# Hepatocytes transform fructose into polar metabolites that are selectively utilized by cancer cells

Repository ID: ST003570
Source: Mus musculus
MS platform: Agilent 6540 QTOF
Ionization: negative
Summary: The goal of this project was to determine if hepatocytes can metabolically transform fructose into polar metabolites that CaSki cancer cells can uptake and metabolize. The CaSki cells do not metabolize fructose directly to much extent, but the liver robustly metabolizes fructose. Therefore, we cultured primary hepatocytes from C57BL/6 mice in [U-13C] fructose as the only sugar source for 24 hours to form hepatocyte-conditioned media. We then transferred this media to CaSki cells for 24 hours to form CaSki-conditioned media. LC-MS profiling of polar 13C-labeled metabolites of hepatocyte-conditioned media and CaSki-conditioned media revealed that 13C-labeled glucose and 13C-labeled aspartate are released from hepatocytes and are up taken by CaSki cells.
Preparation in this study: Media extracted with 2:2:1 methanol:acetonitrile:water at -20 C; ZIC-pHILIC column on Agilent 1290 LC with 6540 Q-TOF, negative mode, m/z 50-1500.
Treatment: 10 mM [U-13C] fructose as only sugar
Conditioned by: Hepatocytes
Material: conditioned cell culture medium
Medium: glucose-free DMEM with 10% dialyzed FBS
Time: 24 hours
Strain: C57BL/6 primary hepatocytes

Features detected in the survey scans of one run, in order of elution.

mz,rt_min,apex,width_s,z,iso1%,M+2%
161.952,9.67,9.6e2,28,-,-,-
438.967,9.67,8.4e2,13,-,-,-
165.038,9.69,1.2e3,13,-,-,-
74.025,9.69,1.0e3,12,-,-,-
214.838,9.70,8.8e2,7,-,-,-
114.048,9.70,8.6e2,16,-,-,-
191.023,9.74,2.3e3,15,-,-,-
95.983,9.74,1.7e3,184,-,-,-
150.999,9.74,1.2e3,23,-,-,-
172.960,9.75,2.2e3,10,-,-,-
166.964,9.75,8.6e2,15,-,-,-
236.081,9.77,8.2e2,6,-,-,-
759.192,9.79,7.6e2,11,1,71,-
165.033,9.80,1.3e3,19,-,-,-
388.968,9.80,7.6e2,19,-,-,-
444.980,9.82,1.3e3,7,-,-,-
112.987,9.82,1.0e3,12,-,-,-
290.995,9.84,7.4e2,42,-,-,-
494.973,9.85,9.4e2,19,-,-,-
178.845,9.85,8.8e2,17,-,-,-
95.064,9.85,8.3e2,6,-,-,-
134.870,9.85,7.4e2,16,-,-,-
683.273,9.85,7.2e2,19,-,-,-
199.972,9.89,2.7e3,12,-,-,-
214.051,9.89,1.1e3,8,-,-,-
388.975,9.89,9.2e2,40,-,-,-
135.033,9.89,7.6e2,23,-,-,-
171.005,9.90,1.1e3,17,-,-,-
494.978,9.90,8.8e2,11,-,-,-
169.102,9.90,6.8e2,7,-,-,-
59.014,9.92,2.9e3,12,-,-,-
232.049,9.92,7.1e2,10,-,-,-
199.059,9.94,1.4e3,12,-,-,-
200.958,9.94,9.3e2,9,-,-,-
119.031,9.94,8.4e2,7,-,-,-
121.034,9.94,6.9e2,8,-,-,-
172.962,9.95,2.3e3,16,-,-,-
294.180,9.95,1.0e3,15,-,-,-
274.107,9.97,1.5e3,10,-,-,-
461.900,9.97,7.1e2,27,-,-,-
180.841,9.97,6.9e2,7,-,-,-
238.982,9.99,2.2e3,21,-,-,-
166.017,9.99,9.9e2,9,-,-,-
155.064,9.99,9.5e2,7,-,-,-
235.958,9.99,7.3e2,10,-,-,-
444.977,10.00,1.5e3,131,-,-,-
112.988,10.00,1.1e3,46,-,-,-
338.912,10.00,9.6e2,28,-,-,-
982.012,10.00,9.0e2,10,-,-,-
240.998,10.00,8.8e2,12,-,-,-
166.959,10.00,7.4e2,9,-,-,-
131.084,10.02,2.0e3,8,-,-,-
173.008,10.02,1.2e3,9,-,-,-
172.029,10.02,8.8e2,21,-,-,-
329.162,10.02,8.4e2,5,-,-,-
352.998,10.02,8.0e2,8,-,-,-
107.935,10.04,7.1e2,20,-,-,-
213.989,10.05,2.8e3,10,-,-,-
172.026,10.05,1.1e3,17,-,-,-
169.098,10.07,7.0e2,8,-,-,-
294.185,10.07,6.8e2,30,-,-,-
253.035,10.09,9.7e2,14,-,-,-
196.870,10.09,7.5e2,16,-,-,-
129.019,10.09,6.8e2,5,-,-,-
57.034,10.12,1.3e3,8,-,-,-
272.050,10.12,1.2e3,6,-,-,-
182.988,10.12,1.1e3,16,-,-,-
180.997,10.14,7.0e2,15,-,-,-
332.996,10.15,1.4e3,6,1,28,-
230.995,10.17,1.7e3,24,-,-,-
104.036,10.17,1.7e3,10,-,-,-
144.029,10.19,7.7e2,8,-,-,-
338.974,10.19,7.5e2,15,-,-,-
261.003,10.20,1.4e3,9,-,-,-
276.975,10.20,1.2e3,9,-,-,-
414.985,10.20,1.1e3,12,-,-,-
120.013,10.20,8.9e2,10,-,-,-
318.984,10.20,8.8e2,12,-,-,-
117.019,10.22,1.3e3,9,-,-,-
242.026,10.22,7.7e2,7,-,-,-
175.064,10.24,1.2e3,7,-,-,-
347.004,10.25,7.8e2,10,-,-,-
544.971,10.25,7.1e2,16,-,-,-
161.045,10.27,1.1e3,28,-,-,-
341.112,10.27,1.1e3,15,-,-,-
481.111,10.29,1.5e3,11,-,-,-
105.938,10.29,1.4e3,95,-,-,-
490.969,10.29,1.1e3,11,-,-,-
336.998,10.29,8.7e2,13,-,-,-
322.984,10.29,7.9e2,9,-,-,-
488.969,10.29,7.2e2,49,-,-,-
160.028,10.32,2.1e3,12,-,-,-
224.027,10.32,2.0e3,12,-,-,-
280.988,10.32,1.2e3,35,-,-,-
330.907,10.32,1.0e3,52,-,-,-
338.979,10.34,1.3e3,4,-,-,-
254.037,10.34,1.0e3,9,-,-,-
78.960,10.35,1.8e3,11,-,-,-
200.989,10.35,1.8e3,9,-,-,-
328.908,10.35,1.8e3,88,-,-,-
